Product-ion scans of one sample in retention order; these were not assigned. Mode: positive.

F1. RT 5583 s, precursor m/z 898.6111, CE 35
- 881.4263 | 999
- 837.4487 | 59
- 335.2341 | 48
- 291.1719 | 40
- 755.3923 | 33
- 485.3259 | 31
- 661.3209 | 27
- 353.2113 | 25
- 617.2772 | 24
- 529.2272 | 24
- 425.1844 | 21
- 793.5400 | 20

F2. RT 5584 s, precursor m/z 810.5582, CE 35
- 794.3572 | 999
- 795.4399 | 513
- 793.7228 | 84
- 750.4008 | 60
- 291.2319 | 57
- 336.0200 | 56
- 706.1822 | 44
- 265.0521 | 41
- 353.1714 | 39
- 662.2292 | 35
- 512.1411 | 32
- 467.7679 | 32
- 292.3493 | 26
- 354.1272 | 24
- 308.9991 | 23
- 442.1372 | 20
- 530.4036 | 20

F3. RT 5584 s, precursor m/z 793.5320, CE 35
- 749.3718 | 999
- 291.3618 | 984
- 705.3625 | 739
- 335.0205 | 419
- 661.3840 | 311
- 775.0597 | 284
- 667.7194 | 275
- 397.2054 | 262
- 309.1714 | 247
- 667.0901 | 233
- 601.2924 | 181
- 290.7515 | 176
- 529.1545 | 165
- 513.3642 | 164
- 247.2421 | 162
- 441.3233 | 161
- 367.3322 | 141
- 555.2496 | 125
- 353.2091 | 114
- 333.3333 | 108
- 265.0251 | 102
- 557.1402 | 97

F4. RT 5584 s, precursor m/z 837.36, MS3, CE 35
- 378.7758 | 999
- 631.8464 | 890
- 555.4983 | 759
- 319.4249 | 393
- 749.2949 | 369
- 265.3160 | 343
- 387.3220 | 342
- 731.2960 | 299
- 661.6211 | 289
- 705.4644 | 283
- 291.2989 | 255
- 752.5110 | 188
- 763.6617 | 169

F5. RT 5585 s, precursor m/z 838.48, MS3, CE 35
- 819.4106 | 999
- 793.8118 | 874
- 291.2328 | 861
- 486.5736 | 840
- 749.6530 | 790
- 528.7565 | 648
- 335.1688 | 597
- 710.9109 | 579
- 605.1761 | 490
- 400.7345 | 481
- 731.0821 | 360
- 343.3972 | 336
- 820.3023 | 313
- 711.6482 | 302
- 662.8185 | 280
- 361.1491 | 246
- 485.6830 | 221
- 601.2798 | 209
- 319.4982 | 144
- 334.3270 | 122
- 793.2035 | 111
- 712.3054 | 100

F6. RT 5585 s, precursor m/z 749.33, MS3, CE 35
- 291.3078 | 999
- 730.7333 | 807
- 661.4748 | 593
- 387.1284 | 580
- 308.9504 | 574
- 705.3257 | 545
- 334.8670 | 537
- 425.3586 | 435
- 367.3770 | 403
- 469.2546 | 379
- 441.5063 | 377
- 353.3076 | 371
- 401.0418 | 317
- 447.2265 | 285
- 529.1321 | 244
- 397.2855 | 242
- 219.0206 | 234
- 264.8245 | 221
- 323.2040 | 203
- 403.2976 | 203
- 209.0751 | 182
- 210.9058 | 162

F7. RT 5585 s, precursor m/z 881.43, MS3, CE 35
- 661.2896 | 999
- 731.3434 | 878
- 793.5903 | 439
- 585.7872 | 296
- 370.3797 | 210

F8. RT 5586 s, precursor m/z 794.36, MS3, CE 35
- 292.4318 | 999
- 574.4186 | 830
- 355.3409 | 514
- 379.6058 | 499
- 468.0186 | 465
- 694.5512 | 410
- 248.0725 | 393
- 617.4390 | 322
- 529.7040 | 297
- 398.1494 | 292
- 662.1669 | 246
- 304.1525 | 238
- 291.0447 | 222
- 624.4403 | 200
- 396.7103 | 188
- 299.2773 | 140
- 750.3819 | 111
- 344.0822 | 99

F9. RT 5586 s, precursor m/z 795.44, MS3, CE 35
- 706.4103 | 999
- 667.3775 | 786
- 431.4680 | 765
- 248.5179 | 527
- 574.4759 | 486
- 291.4293 | 474
- 750.3515 | 395
- 662.4737 | 378
- 292.3457 | 315
- 618.3713 | 307
- 339.3200 | 304
- 426.3271 | 302
- 530.9682 | 283
- 289.2979 | 283
- 343.1722 | 226
- 309.2318 | 217
- 247.2366 | 210
- 290.4577 | 203
- 573.2531 | 200
- 333.0425 | 190
- 707.2401 | 186
- 705.4624 | 171

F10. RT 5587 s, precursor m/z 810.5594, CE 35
- 793.3309 | 999
- 291.2679 | 75
- 749.2255 | 51
- 335.2533 | 49
- 705.3935 | 27
- 441.2822 | 24
- 397.0986 | 24
- 667.3497 | 23
- 485.2151 | 22
- 353.0815 | 21

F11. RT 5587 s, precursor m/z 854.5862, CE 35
- 837.3539 | 999
- 838.3205 | 311
- 291.2635 | 91
- 335.1383 | 70
- 397.2070 | 35
- 711.4113 | 31
- 309.0523 | 26
- 353.0297 | 25
- 529.2357 | 24
- 793.3526 | 22
- 378.9311 | 21

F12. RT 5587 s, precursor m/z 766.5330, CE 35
- 749.3428 | 999
- 291.2487 | 71
- 705.3503 | 60
- 335.1123 | 57
- 623.2794 | 42
- 397.0731 | 26
- 441.2686 | 20

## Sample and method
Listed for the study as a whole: food metagenome, blank sample
Acquired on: LTQ-FT (Thermo Fisher Scientific)
Run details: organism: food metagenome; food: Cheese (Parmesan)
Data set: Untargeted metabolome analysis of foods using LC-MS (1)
